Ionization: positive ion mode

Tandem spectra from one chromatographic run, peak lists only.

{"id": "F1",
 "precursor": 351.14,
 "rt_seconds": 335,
 "peaks": [[157.1007, 267], [171.1169, 306], [173.0958, 265], [213.1270, 254], [217.1218, 248], [241.1223, 291], [245.1163, 287], [259.1326, 333], [269.1171, 259], [269.1530, 273], [287.1274, 532], [287.1636, 410], [305.1380, 457], [315.1215, 317], [315.1585, 432], [333.1329, 603], [333.1700, 536], [351.1424, 1000]]}

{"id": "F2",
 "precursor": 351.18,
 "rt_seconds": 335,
 "peaks": [[109.0647, 464], [145.1010, 474], [157.1009, 482], [187.1115, 452], [199.1116, 514], [217.1218, 508], [241.1221, 561], [245.1169, 500], [259.1326, 553], [269.1534, 507], [287.1276, 901], [287.1634, 642], [305.1383, 683], [315.1220, 514], [315.1586, 785], [333.1332, 814], [333.1701, 793], [351.1801, 1000]]}

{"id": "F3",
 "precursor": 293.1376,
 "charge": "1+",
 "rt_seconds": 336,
 "peaks": [[107.0855, 260], [109.0645, 207], [119.0854, 215], [131.0856, 201], [135.0802, 201], [145.1009, 253], [159.1167, 280], [173.0960, 286], [187.1114, 354], [201.1272, 305], [215.1064, 258], [229.1218, 522], [233.1161, 290], [247.1327, 459], [257.1168, 224], [275.1278, 563], [275.1642, 200], [293.1375, 1000]]}

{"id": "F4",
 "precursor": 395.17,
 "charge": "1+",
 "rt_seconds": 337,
 "peaks": [[107.0855, 342], [109.0645, 358], [145.1011, 355], [203.1063, 342], [215.1067, 331], [225.1277, 339], [243.1377, 365], [267.1373, 398], [271.1327, 387], [285.1482, 656], [303.1585, 382], [313.1425, 679], [317.1379, 405], [331.1533, 859], [349.1651, 480], [359.1485, 808], [377.1576, 961], [395.1652, 1000]]}

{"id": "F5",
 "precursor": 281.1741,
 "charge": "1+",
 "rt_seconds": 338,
 "peaks": [[93.0698, 36], [105.0698, 34], [119.0854, 37], [133.1010, 46], [161.0960, 42], [175.1114, 46], [189.1273, 35], [203.1063, 49], [217.1223, 62], [221.1167, 46], [235.1325, 48], [235.1688, 87], [245.1165, 36], [263.1278, 80], [263.1636, 394], [264.2316, 114], [272.2110, 35], [281.1740, 1000]]}

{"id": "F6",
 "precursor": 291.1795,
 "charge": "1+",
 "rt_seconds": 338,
 "peaks": [[83.0492, 110], [85.0284, 79], [93.0698, 96], [97.0646, 87], [101.0596, 538], [107.0854, 325], [111.0439, 763], [113.0595, 93], [121.1010, 162], [129.0544, 1000], [139.1115, 182], [147.0650, 685], [149.0959, 264], [159.0652, 78], [167.1064, 300], [183.1013, 280], [201.1116, 434], [273.1699, 89]]}

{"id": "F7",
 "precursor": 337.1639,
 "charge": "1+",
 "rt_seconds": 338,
 "peaks": [[119.0854, 247], [157.1008, 228], [159.1168, 225], [171.1163, 266], [185.1320, 224], [213.1272, 266], [217.1222, 249], [227.1429, 224], [231.1370, 301], [245.1531, 281], [255.1375, 358], [259.1319, 235], [273.1479, 608], [291.1584, 409], [301.1428, 465], [319.1169, 234], [319.1538, 736], [337.1636, 1000]]}

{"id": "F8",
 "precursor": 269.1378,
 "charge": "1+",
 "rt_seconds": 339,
 "peaks": [[83.0491, 311], [95.0490, 288], [97.0647, 1000], [107.0490, 421], [109.0647, 389], [111.0438, 257], [121.0647, 294], [123.0802, 533], [125.0596, 551], [149.0959, 257], [165.0908, 625], [187.1114, 275], [191.1064, 374], [205.1221, 474], [223.1322, 513], [233.1167, 527], [251.1272, 921], [269.1364, 475]]}

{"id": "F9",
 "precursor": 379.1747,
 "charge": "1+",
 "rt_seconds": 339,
 "peaks": [[109.0648, 192], [159.1167, 197], [161.0962, 204], [171.1164, 199], [199.1117, 202], [241.1219, 250], [255.1373, 260], [269.1532, 337], [287.1635, 227], [297.1480, 327], [301.1425, 201], [315.1218, 212], [315.1583, 490], [333.1693, 338], [343.1535, 470], [361.1270, 226], [361.1647, 618], [379.1741, 1000]]}

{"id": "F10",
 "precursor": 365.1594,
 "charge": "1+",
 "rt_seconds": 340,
 "peaks": [[107.0854, 312], [135.0802, 483], [145.1009, 307], [157.1009, 280], [171.1166, 341], [213.1268, 271], [227.1428, 263], [241.1214, 313], [255.1377, 436], [259.1320, 277], [283.1327, 355], [301.1425, 608], [319.1535, 499], [329.1374, 530], [329.1743, 304], [347.1485, 642], [347.1860, 336], [365.1584, 1000]]}

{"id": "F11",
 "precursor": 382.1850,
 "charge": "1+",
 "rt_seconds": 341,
 "peaks": [[107.0855, 505], [109.0648, 554], [119.0855, 549], [123.0805, 508], [135.0804, 480], [255.1377, 532], [259.1322, 601], [273.1481, 719], [283.1325, 575], [287.1273, 484], [301.1429, 924], [319.1534, 967], [329.1373, 561], [337.1638, 494], [347.1480, 911], [348.1506, 631], [365.1574, 1000], [366.1597, 518]]}

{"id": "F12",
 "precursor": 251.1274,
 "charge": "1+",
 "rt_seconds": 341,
 "peaks": [[97.0646, 271], [105.0698, 297], [109.0646, 307], [119.0855, 305], [121.0645, 258], [131.0855, 254], [135.0802, 265], [145.1010, 519], [159.1166, 347], [163.1116, 274], [173.0959, 344], [187.1112, 357], [191.1063, 591], [205.1220, 609], [215.1066, 311], [233.1165, 801], [233.1526, 298], [251.1273, 1000]]}

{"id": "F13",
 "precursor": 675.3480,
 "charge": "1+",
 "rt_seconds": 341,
 "peaks": [[135.0677, 22], [176.1068, 343], [177.1145, 83], [206.1173, 77], [234.1132, 16], [341.1574, 17], [601.3480, 285], [675.3483, 1000]]}

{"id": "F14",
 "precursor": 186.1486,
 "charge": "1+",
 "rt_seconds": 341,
 "peaks": [[79.0542, 42], [81.0699, 57], [91.0541, 242], [93.0698, 235], [95.0490, 38], [95.0854, 780], [100.0756, 50], [109.1011, 812], [111.0802, 28], [112.0756, 32], [112.1120, 72], [119.0854, 513], [124.1119, 35], [134.0962, 151], [136.1120, 90], [137.0959, 951], [154.1225, 338], [186.1486, 1000]]}

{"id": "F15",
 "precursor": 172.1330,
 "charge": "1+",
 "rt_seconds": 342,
 "peaks": [[81.0699, 53], [83.0855, 51], [85.0648, 24], [91.0541, 31], [93.0698, 25], [95.0854, 75], [109.1010, 1000], [111.0802, 39], [119.0854, 81], [137.0959, 66], [155.1064, 149], [172.1329, 28]]}

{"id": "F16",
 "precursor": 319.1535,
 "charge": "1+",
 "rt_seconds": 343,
 "peaks": [[109.0645, 172], [119.0854, 208], [129.0182, 186], [145.1010, 199], [157.1011, 253], [171.1166, 255], [185.1322, 237], [199.1109, 179], [213.1270, 282], [227.1421, 245], [255.1376, 307], [259.1332, 236], [273.1482, 426], [283.1328, 190], [301.0796, 276], [301.1434, 546], [301.1794, 179], [319.1541, 1000]]}

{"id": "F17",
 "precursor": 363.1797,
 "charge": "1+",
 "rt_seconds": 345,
 "peaks": [[107.0854, 225], [119.0852, 231], [157.1014, 220], [171.1163, 216], [229.1218, 237], [257.1533, 276], [271.1328, 240], [281.1530, 319], [285.1481, 196], [299.1275, 303], [299.1634, 434], [303.1584, 193], [317.1380, 355], [317.1745, 261], [327.1585, 479], [345.1325, 472], [345.1696, 553], [363.1804, 1000]]}

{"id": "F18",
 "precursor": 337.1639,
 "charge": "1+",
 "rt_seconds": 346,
 "peaks": [[107.0855, 275], [119.0854, 266], [159.1167, 261], [171.1165, 340], [173.0958, 287], [175.1117, 251], [213.1271, 337], [227.1432, 234], [231.1372, 309], [236.1275, 240], [245.1529, 304], [255.1371, 363], [259.1329, 276], [273.1481, 610], [291.1585, 395], [301.1429, 453], [319.1536, 756], [337.1641, 1000]]}

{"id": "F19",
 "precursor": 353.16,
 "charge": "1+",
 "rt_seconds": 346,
 "peaks": [[107.0853, 348], [109.0647, 405], [119.0853, 388], [145.1006, 369], [157.1008, 389], [173.0960, 357], [187.1114, 385], [229.1219, 478], [243.1377, 500], [271.1323, 562], [275.1271, 378], [289.1428, 749], [307.1535, 400], [317.1376, 776], [317.1738, 366], [335.1484, 902], [335.1848, 388], [353.1577, 1000]]}

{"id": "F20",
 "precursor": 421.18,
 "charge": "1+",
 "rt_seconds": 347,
 "peaks": [[95.0490, 342], [105.0698, 362], [107.0853, 367], [109.0645, 385], [119.0855, 348], [157.1008, 350], [161.0961, 359], [267.1173, 388], [269.1544, 405], [297.1492, 376], [311.1603, 390], [329.1772, 349], [339.1607, 702], [357.1712, 584], [375.1822, 411], [385.1628, 612], [403.1763, 1000], [403.2629, 357]]}

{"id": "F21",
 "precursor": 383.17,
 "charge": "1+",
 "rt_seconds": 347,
 "peaks": [[95.0490, 534], [109.0648, 546], [123.0802, 591], [135.0802, 503], [145.1010, 515], [157.1009, 510], [171.1161, 481], [173.0960, 524], [187.1438, 619], [273.1481, 584], [301.1424, 906], [305.1376, 493], [315.2267, 607], [319.1537, 1000], [347.1479, 759], [348.1511, 604], [365.1581, 757], [366.1585, 575]]}

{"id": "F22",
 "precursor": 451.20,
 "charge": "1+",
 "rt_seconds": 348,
 "peaks": [[81.0699, 424], [105.0700, 417], [107.0855, 449], [109.0646, 434], [121.0646, 408], [123.0799, 408], [135.0803, 479], [161.0956, 559], [163.0755, 418], [251.1463, 592], [268.1541, 487], [269.1565, 878], [369.1692, 593], [387.1842, 447], [415.1751, 533], [433.1845, 704], [433.2718, 575], [451.1967, 1000]]}

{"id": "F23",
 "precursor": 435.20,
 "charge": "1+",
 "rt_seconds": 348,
 "peaks": [[81.0699, 623], [83.0491, 554], [93.0699, 705], [95.0490, 649], [105.0699, 624], [107.0853, 583], [109.0646, 678], [119.0853, 1000], [121.0647, 578], [161.0960, 572], [241.1209, 601], [297.1478, 705], [353.1727, 701], [371.1419, 679], [371.1900, 855], [399.1817, 880], [417.1507, 713], [417.1989, 956]]}

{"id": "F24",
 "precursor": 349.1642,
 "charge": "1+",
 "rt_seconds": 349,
 "peaks": [[145.1007, 191], [157.1010, 207], [159.1166, 192], [161.0959, 198], [171.1166, 202], [173.0957, 198], [187.1115, 210], [225.1275, 190], [243.1373, 217], [257.1157, 195], [257.1526, 230], [267.1376, 227], [285.1482, 479], [303.1585, 391], [313.1426, 327], [313.1787, 212], [331.1536, 544], [349.1641, 1000]]}

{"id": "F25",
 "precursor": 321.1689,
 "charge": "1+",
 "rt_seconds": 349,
 "peaks": [[107.0853, 233], [133.1010, 220], [145.1010, 231], [157.1008, 234], [164.0702, 288], [171.1166, 278], [173.0959, 219], [187.1114, 327], [229.1220, 279], [243.1376, 303], [257.1177, 257], [257.1531, 425], [275.1273, 262], [275.1633, 339], [285.1478, 371], [303.1229, 265], [303.1586, 716], [321.1689, 1000]]}

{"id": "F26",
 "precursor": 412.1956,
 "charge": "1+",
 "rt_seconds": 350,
 "peaks": [[243.1370, 148], [271.1324, 193], [285.1481, 255], [289.1425, 161], [299.1270, 156], [303.1583, 215], [313.1424, 323], [317.1375, 214], [331.1530, 593], [331.1890, 146], [341.1376, 233], [349.1637, 436], [359.1480, 587], [359.1862, 200], [377.1582, 1000], [377.1965, 140], [395.1695, 525], [412.1977, 195]]}

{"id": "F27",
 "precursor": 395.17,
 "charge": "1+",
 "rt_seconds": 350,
 "peaks": [[107.0853, 344], [109.0648, 367], [119.0855, 429], [121.1008, 345], [123.0804, 352], [157.1010, 339], [187.1116, 404], [243.1379, 391], [271.1323, 357], [285.1480, 569], [313.1425, 662], [317.1379, 378], [331.1534, 821], [349.1642, 519], [359.1481, 712], [359.1863, 339], [377.1568, 1000], [395.1671, 907]]}

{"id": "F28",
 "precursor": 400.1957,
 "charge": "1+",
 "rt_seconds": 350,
 "peaks": [[231.1373, 190], [255.1375, 219], [259.1327, 283], [273.1481, 377], [287.1275, 233], [291.1584, 259], [301.1425, 654], [305.1376, 270], [319.1532, 853], [329.1375, 293], [333.1328, 203], [337.1640, 374], [347.1482, 707], [347.1854, 302], [351.1434, 238], [365.1587, 1000], [365.1969, 232], [383.1702, 397]]}

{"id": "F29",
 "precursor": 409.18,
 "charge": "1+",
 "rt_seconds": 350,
 "peaks": [[89.0595, 557], [107.0852, 443], [109.0645, 470], [119.0853, 364], [123.0803, 437], [157.1008, 383], [159.1170, 388], [285.1480, 382], [299.1637, 421], [327.1585, 633], [331.1527, 406], [345.1372, 409], [345.1751, 514], [355.1533, 433], [373.1636, 649], [377.1624, 412], [391.1758, 872], [409.1848, 1000]]}

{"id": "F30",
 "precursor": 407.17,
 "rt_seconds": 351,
 "peaks": [[95.0491, 193], [109.0645, 194], [119.0852, 226], [145.1014, 216], [255.1380, 242], [269.1517, 194], [297.1474, 293], [301.1428, 237], [315.1581, 215], [325.1424, 295], [343.1534, 431], [343.1908, 247], [361.1653, 246], [371.1444, 263], [371.1884, 266], [389.1554, 550], [389.2045, 314], [407.1673, 1000]]}

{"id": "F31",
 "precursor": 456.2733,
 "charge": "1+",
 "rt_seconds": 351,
 "peaks": [[104.1069, 64], [110.0963, 61], [163.0753, 68], [248.2004, 58], [257.1781, 60], [258.1848, 433], [274.1799, 204], [357.1706, 68], [375.1383, 62], [375.1838, 95], [385.1636, 63], [402.2430, 119], [403.1768, 130], [420.2529, 285], [421.1456, 69], [421.1942, 133], [438.2633, 1000], [456.2749, 786]]}

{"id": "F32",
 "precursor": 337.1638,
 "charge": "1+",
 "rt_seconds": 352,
 "peaks": [[109.0647, 305], [123.0801, 335], [145.1009, 359], [171.1165, 326], [173.0960, 337], [187.1112, 331], [213.1273, 325], [217.1220, 304], [227.1428, 332], [231.1373, 426], [245.1526, 330], [255.1376, 410], [259.1325, 381], [273.1479, 781], [291.1584, 513], [301.1424, 660], [319.1536, 927], [337.1638, 1000]]}

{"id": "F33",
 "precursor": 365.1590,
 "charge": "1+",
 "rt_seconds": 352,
 "peaks": [[107.0853, 321], [109.0645, 285], [135.0803, 426], [157.1010, 326], [171.1162, 286], [199.1113, 271], [241.1220, 278], [255.1373, 372], [273.1480, 376], [283.1321, 374], [301.1426, 636], [301.1785, 280], [319.1536, 507], [329.1378, 479], [329.1744, 400], [347.1485, 790], [347.1855, 370], [365.1579, 1000]]}

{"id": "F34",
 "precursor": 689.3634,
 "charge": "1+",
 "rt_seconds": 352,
 "peaks": [[83.0491, 8], [95.0490, 9], [109.0648, 10], [137.0600, 8], [148.0755, 15], [190.1223, 262], [191.1310, 30], [202.1049, 8], [202.1232, 30], [204.1389, 9], [220.1330, 292], [248.1280, 57], [335.6548, 7], [417.5108, 7], [491.1943, 7], [547.5275, 7], [615.3638, 186], [689.3641, 1000]]}

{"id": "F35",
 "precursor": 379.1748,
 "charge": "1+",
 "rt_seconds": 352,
 "peaks": [[107.0853, 224], [109.0645, 211], [135.0800, 199], [145.1009, 198], [157.1011, 229], [173.0958, 215], [255.1377, 260], [269.1529, 311], [287.1635, 224], [297.1475, 379], [301.1429, 196], [315.1219, 240], [315.1583, 623], [325.1424, 230], [333.1690, 304], [343.1535, 442], [361.1647, 680], [379.1733, 1000]]}

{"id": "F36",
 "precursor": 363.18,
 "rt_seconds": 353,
 "peaks": [[107.0853, 207], [145.1009, 210], [171.1166, 209], [225.1269, 207], [243.1379, 216], [271.1325, 274], [271.1658, 223], [281.1530, 248], [285.1479, 236], [299.1274, 264], [299.1635, 556], [317.1376, 274], [317.1748, 288], [327.1222, 201], [327.1583, 456], [345.1324, 299], [345.1694, 709], [363.1804, 1000]]}

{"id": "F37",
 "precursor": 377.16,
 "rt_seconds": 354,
 "peaks": [[90.0548, 271], [145.1012, 128], [157.1009, 121], [171.1164, 143], [183.1167, 138], [197.1320, 121], [267.1375, 153], [271.1313, 122], [285.1483, 211], [295.1322, 145], [299.1269, 135], [313.1424, 289], [331.1530, 248], [341.1408, 160], [341.1714, 153], [359.1485, 325], [359.1861, 179], [377.1573, 1000]]}

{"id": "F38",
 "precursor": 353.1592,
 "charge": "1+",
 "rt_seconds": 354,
 "peaks": [[107.0853, 398], [109.0646, 436], [119.0853, 401], [145.1010, 474], [187.1113, 457], [215.1066, 396], [229.1222, 527], [243.1376, 566], [247.1321, 423], [261.1485, 375], [271.1321, 560], [275.1274, 450], [289.1428, 931], [307.1537, 409], [317.1378, 720], [317.1741, 497], [335.1477, 1000], [353.1579, 883]]}

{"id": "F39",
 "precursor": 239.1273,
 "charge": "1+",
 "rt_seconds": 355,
 "peaks": [[107.0853, 207], [109.0646, 158], [111.0803, 155], [119.0853, 174], [133.1009, 223], [135.0802, 186], [137.0595, 163], [147.1166, 179], [151.0751, 153], [161.0959, 263], [175.1115, 282], [179.1063, 360], [193.0856, 261], [193.1220, 863], [197.1168, 227], [203.1063, 188], [221.1170, 544], [239.1268, 1000]]}

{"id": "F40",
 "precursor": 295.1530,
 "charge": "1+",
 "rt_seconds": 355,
 "peaks": [[107.0854, 277], [109.0647, 267], [133.1012, 305], [145.1009, 276], [157.1010, 253], [171.1163, 264], [175.1114, 266], [189.0907, 308], [189.1273, 331], [193.0856, 293], [203.1062, 297], [217.1220, 384], [218.1171, 306], [231.1374, 564], [249.1492, 348], [259.1322, 369], [277.1429, 812], [295.1527, 1000]]}

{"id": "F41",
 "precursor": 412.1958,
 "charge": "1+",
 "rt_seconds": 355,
 "peaks": [[203.1061, 164], [271.1320, 194], [285.1480, 267], [303.1582, 264], [313.1424, 368], [317.1381, 288], [331.1531, 649], [331.1898, 153], [335.1486, 161], [341.1377, 185], [349.1639, 421], [359.1479, 538], [359.1857, 218], [363.1441, 164], [377.1587, 1000], [377.1959, 166], [395.1697, 593], [412.2013, 178]]}

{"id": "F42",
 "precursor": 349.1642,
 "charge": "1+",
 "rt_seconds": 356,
 "peaks": [[105.0696, 195], [109.0647, 193], [119.0853, 191], [145.1009, 180], [157.1007, 200], [171.1163, 229], [173.0961, 191], [197.1322, 167], [243.1376, 296], [257.1532, 275], [271.1326, 217], [285.1480, 493], [289.1438, 179], [303.1586, 440], [313.1426, 275], [331.1531, 640], [331.1898, 246], [349.1648, 1000]]}

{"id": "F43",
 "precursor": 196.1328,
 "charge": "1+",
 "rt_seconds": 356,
 "peaks": [[105.0697, 29], [107.0853, 24], [113.9635, 68], [122.0963, 31], [131.9738, 25], [133.0643, 24], [150.0910, 99], [150.1270, 31], [164.0703, 104], [178.1223, 1000], [196.1328, 872]]}

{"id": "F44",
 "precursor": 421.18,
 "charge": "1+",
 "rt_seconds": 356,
 "peaks": [[93.0698, 457], [95.0490, 572], [95.0853, 458], [105.0699, 458], [107.0853, 568], [109.0648, 522], [119.0855, 550], [145.1010, 548], [159.1169, 452], [173.0957, 476], [255.1387, 536], [311.1627, 659], [329.1743, 467], [339.1582, 886], [357.1695, 915], [375.1817, 494], [385.1634, 1000], [403.1745, 964]]}

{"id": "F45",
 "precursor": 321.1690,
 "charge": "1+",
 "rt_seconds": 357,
 "peaks": [[109.0646, 248], [145.1008, 252], [157.1008, 242], [159.1167, 238], [161.0957, 274], [171.1165, 292], [173.0957, 261], [187.1115, 243], [229.1220, 320], [243.1378, 396], [257.1531, 461], [261.1478, 249], [275.1273, 325], [275.1635, 311], [285.1478, 426], [303.1226, 291], [303.1591, 793], [321.1694, 1000]]}

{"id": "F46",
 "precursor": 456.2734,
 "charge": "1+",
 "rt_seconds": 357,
 "peaks": [[110.0961, 38], [189.0905, 40], [248.2001, 35], [257.1772, 45], [258.1847, 322], [274.1794, 148], [290.1736, 36], [339.1585, 39], [357.1694, 38], [375.1810, 57], [385.1621, 40], [402.2418, 93], [403.1748, 63], [420.2527, 203], [421.1449, 39], [421.1926, 59], [438.2634, 761], [456.2732, 1000]]}

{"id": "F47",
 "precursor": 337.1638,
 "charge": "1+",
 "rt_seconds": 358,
 "peaks": [[109.0647, 335], [119.0852, 309], [145.1010, 384], [157.1010, 335], [159.1169, 320], [161.0960, 314], [171.1167, 397], [185.1322, 331], [213.1275, 325], [227.1427, 354], [231.1372, 415], [245.1528, 444], [255.1378, 357], [273.1480, 794], [291.1586, 572], [301.1427, 595], [319.1537, 938], [337.1645, 1000]]}

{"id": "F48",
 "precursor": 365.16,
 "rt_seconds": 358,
 "peaks": [[105.0697, 243], [107.0854, 262], [119.0851, 264], [135.0801, 363], [171.1169, 266], [213.1270, 254], [241.1219, 274], [255.1376, 363], [259.1319, 259], [273.1476, 272], [283.1320, 354], [301.1424, 495], [319.1529, 377], [329.1370, 364], [329.1742, 387], [347.1483, 602], [347.1854, 330], [365.1574, 1000]]}

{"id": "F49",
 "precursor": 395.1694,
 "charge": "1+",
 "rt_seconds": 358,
 "peaks": [[93.0697, 346], [119.0854, 348], [133.1008, 374], [135.0801, 360], [157.1012, 366], [171.1165, 401], [271.1327, 464], [285.1479, 620], [303.1586, 358], [313.1426, 618], [317.1379, 360], [331.1537, 734], [349.1645, 375], [359.1478, 593], [359.1869, 362], [377.1585, 975], [378.2007, 339], [395.1662, 1000]]}

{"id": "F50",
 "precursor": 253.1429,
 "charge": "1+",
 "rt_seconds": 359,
 "peaks": [[93.0697, 194], [97.0647, 278], [111.0803, 172], [119.0854, 186], [123.0802, 234], [125.0959, 166], [133.1009, 197], [147.1165, 150], [151.0751, 194], [161.0956, 149], [175.1114, 268], [189.1270, 295], [193.0853, 170], [193.1220, 339], [207.1375, 865], [217.1221, 506], [235.1325, 1000], [253.1420, 783]]}

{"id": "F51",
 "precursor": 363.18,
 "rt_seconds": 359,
 "peaks": [[119.0854, 242], [157.1010, 223], [171.1167, 225], [199.1115, 197], [211.1117, 207], [243.1372, 209], [257.1527, 207], [271.1667, 210], [281.1533, 261], [285.1479, 227], [299.1279, 233], [299.1638, 384], [317.1379, 260], [317.1744, 307], [327.1590, 369], [345.1321, 260], [345.1699, 674], [363.1798, 1000]]}

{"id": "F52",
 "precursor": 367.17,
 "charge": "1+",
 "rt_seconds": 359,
 "peaks": [[107.0855, 388], [109.0646, 456], [119.0855, 388], [157.1011, 449], [159.1167, 380], [161.0958, 394], [173.0958, 473], [215.1068, 435], [229.1219, 412], [243.1372, 469], [257.1534, 492], [285.1478, 728], [303.1581, 740], [313.1427, 421], [321.1690, 480], [331.1534, 919], [349.1638, 1000], [367.1735, 993]]}

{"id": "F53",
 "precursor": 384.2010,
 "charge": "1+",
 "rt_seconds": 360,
 "peaks": [[243.1374, 241], [257.1532, 220], [271.1327, 164], [275.1304, 162], [285.1478, 335], [289.1428, 215], [303.1219, 227], [303.1583, 769], [307.1531, 161], [313.1426, 182], [321.1323, 208], [321.1692, 539], [331.1531, 748], [349.1264, 269], [349.1638, 1000], [366.2281, 307], [367.1363, 241], [367.1747, 443]]}

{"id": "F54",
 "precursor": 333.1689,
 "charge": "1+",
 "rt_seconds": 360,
 "peaks": [[93.0698, 183], [105.0698, 189], [107.0855, 218], [119.0853, 210], [145.1012, 194], [157.1009, 203], [171.1167, 214], [173.0960, 179], [213.1272, 185], [227.1064, 173], [241.1212, 187], [255.1378, 190], [269.1534, 395], [287.1638, 394], [297.1476, 305], [315.1218, 280], [315.1585, 604], [333.1698, 1000]]}

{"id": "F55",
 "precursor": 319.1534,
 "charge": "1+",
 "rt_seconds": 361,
 "peaks": [[145.1008, 137], [157.1008, 156], [171.1167, 148], [173.0958, 125], [185.1320, 124], [199.1117, 132], [213.1265, 167], [227.1429, 139], [255.1375, 227], [259.1317, 136], [263.0913, 157], [273.1480, 284], [283.1327, 134], [283.1683, 121], [301.1431, 385], [301.1791, 164], [301.8989, 161], [319.1531, 1000]]}

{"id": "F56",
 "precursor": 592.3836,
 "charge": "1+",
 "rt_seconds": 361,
 "peaks": [[122.0962, 130], [140.1068, 1000], [574.3737, 118], [592.3837, 985]]}

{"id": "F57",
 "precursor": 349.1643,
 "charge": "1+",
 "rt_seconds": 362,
 "peaks": [[119.0855, 226], [145.1011, 218], [159.1166, 219], [164.0706, 343], [171.1167, 215], [197.1320, 253], [229.1222, 212], [243.1377, 313], [257.1524, 265], [267.1377, 216], [271.1327, 241], [285.1484, 503], [303.1588, 469], [313.1428, 340], [313.1791, 209], [331.1539, 726], [331.1906, 255], [349.1636, 1000]]}

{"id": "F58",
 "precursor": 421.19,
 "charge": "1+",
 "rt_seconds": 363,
 "peaks": [[93.0696, 172], [105.0700, 186], [107.0855, 184], [109.0647, 164], [119.0853, 227], [121.0645, 187], [145.1010, 178], [147.0802, 170], [161.0963, 182], [187.1110, 165], [297.1477, 258], [311.1631, 229], [339.1596, 257], [357.1695, 312], [375.1811, 220], [385.1614, 335], [403.1749, 470], [421.1859, 1000]]}

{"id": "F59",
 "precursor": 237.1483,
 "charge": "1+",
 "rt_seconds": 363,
 "peaks": [[93.0698, 56], [107.0855, 52], [109.0648, 58], [121.0647, 63], [121.1011, 53], [131.0854, 60], [135.0803, 78], [137.0596, 55], [149.0959, 58], [159.1168, 289], [163.0752, 107], [173.1323, 50], [177.0912, 52], [177.1272, 107], [181.0857, 148], [191.1063, 61], [219.1376, 142], [237.1483, 1000]]}

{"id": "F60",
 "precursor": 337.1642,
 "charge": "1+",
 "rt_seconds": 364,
 "peaks": [[107.0854, 269], [109.0646, 241], [145.1010, 225], [149.0961, 249], [159.1168, 229], [171.1169, 243], [175.1114, 246], [185.1324, 228], [213.1272, 232], [231.1376, 299], [245.1531, 346], [255.1377, 339], [259.1321, 258], [273.1481, 545], [291.1584, 362], [301.1425, 464], [319.1536, 769], [337.1638, 1000]]}

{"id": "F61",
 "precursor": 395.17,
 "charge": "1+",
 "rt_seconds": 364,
 "peaks": [[93.0699, 326], [109.0648, 346], [119.0855, 317], [133.1012, 301], [135.0803, 289], [157.1014, 318], [225.1273, 291], [257.1540, 321], [271.1333, 306], [285.1483, 352], [313.1426, 516], [331.1535, 562], [349.1630, 374], [359.1482, 488], [359.1870, 345], [377.1591, 667], [377.2016, 357], [395.1680, 1000]]}

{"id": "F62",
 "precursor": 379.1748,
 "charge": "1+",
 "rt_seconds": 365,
 "peaks": [[107.0855, 184], [157.1010, 176], [159.1166, 177], [171.1169, 172], [227.1430, 201], [241.1222, 185], [255.1373, 190], [269.1530, 200], [273.1483, 176], [287.1636, 195], [297.1479, 306], [301.1425, 212], [315.1586, 467], [319.1534, 173], [333.1699, 291], [343.1536, 419], [361.1644, 554], [379.1741, 1000]]}

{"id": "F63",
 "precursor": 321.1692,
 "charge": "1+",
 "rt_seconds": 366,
 "peaks": [[145.1012, 223], [159.0804, 208], [171.1167, 235], [173.0958, 239], [187.1119, 224], [201.1272, 219], [215.1425, 232], [229.1217, 226], [243.1380, 330], [257.1157, 208], [257.1536, 416], [261.1481, 271], [275.1281, 217], [275.1639, 345], [285.1482, 373], [303.1227, 249], [303.1589, 637], [321.1692, 1000]]}

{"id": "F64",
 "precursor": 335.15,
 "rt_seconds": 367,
 "peaks": [[119.0856, 199], [133.1010, 196], [157.1010, 242], [159.1168, 219], [171.1167, 204], [187.1116, 201], [225.1278, 193], [229.1220, 255], [243.1374, 316], [257.1167, 203], [271.1326, 408], [271.1683, 304], [289.1433, 421], [299.1273, 230], [299.1636, 308], [317.1381, 460], [317.1747, 483], [335.1474, 1000]]}

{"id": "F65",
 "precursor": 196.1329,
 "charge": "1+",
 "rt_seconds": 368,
 "peaks": [[105.0697, 27], [107.0853, 25], [113.9636, 44], [122.0964, 22], [133.0645, 26], [150.0911, 101], [150.1273, 31], [152.1068, 20], [178.1225, 1000], [196.1330, 780]]}

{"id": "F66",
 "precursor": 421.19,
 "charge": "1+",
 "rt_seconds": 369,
 "peaks": [[93.0698, 167], [105.0696, 165], [107.0854, 188], [109.0647, 167], [119.0856, 187], [121.1011, 179], [123.0801, 188], [145.1015, 173], [157.1010, 181], [171.1170, 197], [297.1481, 170], [311.1634, 217], [339.1593, 237], [357.1693, 326], [375.1812, 185], [385.1623, 243], [403.1729, 380], [421.1845, 1000]]}

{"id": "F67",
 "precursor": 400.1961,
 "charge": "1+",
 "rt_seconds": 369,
 "peaks": [[95.0491, 127], [123.0805, 126], [181.1221, 152], [204.1746, 1000], [259.1328, 126], [273.1482, 139], [301.1430, 290], [305.1382, 171], [319.1537, 432], [329.1377, 131], [329.1686, 139], [337.1639, 248], [347.1483, 414], [347.1857, 252], [351.1442, 155], [365.1588, 592], [365.1976, 201], [383.1696, 256]]}

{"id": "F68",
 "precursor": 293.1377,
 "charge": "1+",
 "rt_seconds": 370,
 "peaks": [[101.0596, 1000], [119.0855, 162], [145.1010, 166], [159.1166, 209], [161.0956, 131], [173.0960, 171], [173.1322, 137], [179.0703, 153], [187.1117, 213], [201.1271, 176], [215.1061, 172], [229.1221, 365], [233.1170, 206], [247.1323, 306], [257.1163, 175], [275.1276, 475], [275.1633, 201], [293.1373, 651]]}

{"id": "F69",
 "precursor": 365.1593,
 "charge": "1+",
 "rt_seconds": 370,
 "peaks": [[105.0697, 315], [107.0855, 330], [119.0855, 301], [135.0802, 428], [157.1010, 328], [171.1166, 359], [213.1269, 311], [241.1226, 311], [255.1377, 397], [283.1688, 323], [301.1431, 545], [301.1794, 304], [319.1534, 397], [329.1379, 332], [329.1747, 385], [347.1486, 469], [347.1856, 558], [365.1575, 1000]]}

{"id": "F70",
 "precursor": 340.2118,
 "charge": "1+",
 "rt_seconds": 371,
 "peaks": [[79.0543, 204], [81.0699, 157], [91.0542, 338], [93.0698, 231], [105.0698, 226], [107.0490, 174], [117.0698, 205], [119.0854, 251], [131.0854, 271], [133.1010, 167], [143.0853, 158], [145.1010, 198], [286.1796, 205], [304.1900, 484], [305.1377, 235], [322.2011, 1000], [323.1486, 217], [340.2129, 167]]}

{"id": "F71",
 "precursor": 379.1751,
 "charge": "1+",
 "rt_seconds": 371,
 "peaks": [[107.0853, 161], [109.0646, 177], [119.0853, 165], [133.1012, 167], [173.0954, 167], [199.1114, 167], [227.1421, 185], [241.1223, 166], [255.1376, 174], [269.1531, 242], [287.1631, 164], [297.1475, 238], [301.1427, 201], [315.1582, 441], [333.1691, 301], [343.1536, 353], [361.1644, 468], [379.1734, 1000]]}

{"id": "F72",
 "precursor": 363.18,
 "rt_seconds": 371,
 "peaks": [[83.0493, 167], [107.0854, 167], [109.0646, 180], [135.0802, 194], [157.1010, 175], [171.1164, 169], [183.1166, 182], [257.1529, 258], [271.1691, 297], [281.1531, 229], [299.1275, 171], [299.1636, 437], [317.1378, 193], [317.1747, 344], [327.1587, 347], [345.1322, 238], [345.1702, 518], [363.1806, 1000]]}

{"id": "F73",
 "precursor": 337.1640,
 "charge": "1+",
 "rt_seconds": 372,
 "peaks": [[109.0648, 183], [119.0854, 167], [133.1010, 188], [145.1010, 228], [157.1012, 218], [171.1167, 206], [185.1325, 176], [203.1060, 172], [217.1220, 191], [231.1376, 270], [245.1533, 214], [255.1378, 280], [259.1330, 190], [273.1483, 448], [291.1586, 323], [301.1430, 457], [319.1534, 559], [337.1640, 1000]]}

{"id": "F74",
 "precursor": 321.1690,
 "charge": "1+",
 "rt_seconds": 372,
 "peaks": [[107.0855, 224], [109.0647, 215], [119.0854, 243], [145.1012, 240], [157.1009, 233], [173.0961, 248], [201.1272, 207], [215.1072, 215], [215.1429, 260], [229.1218, 238], [243.1378, 287], [257.1531, 369], [261.1486, 275], [275.1637, 376], [285.1481, 394], [303.1225, 228], [303.1589, 788], [321.1690, 1000]]}
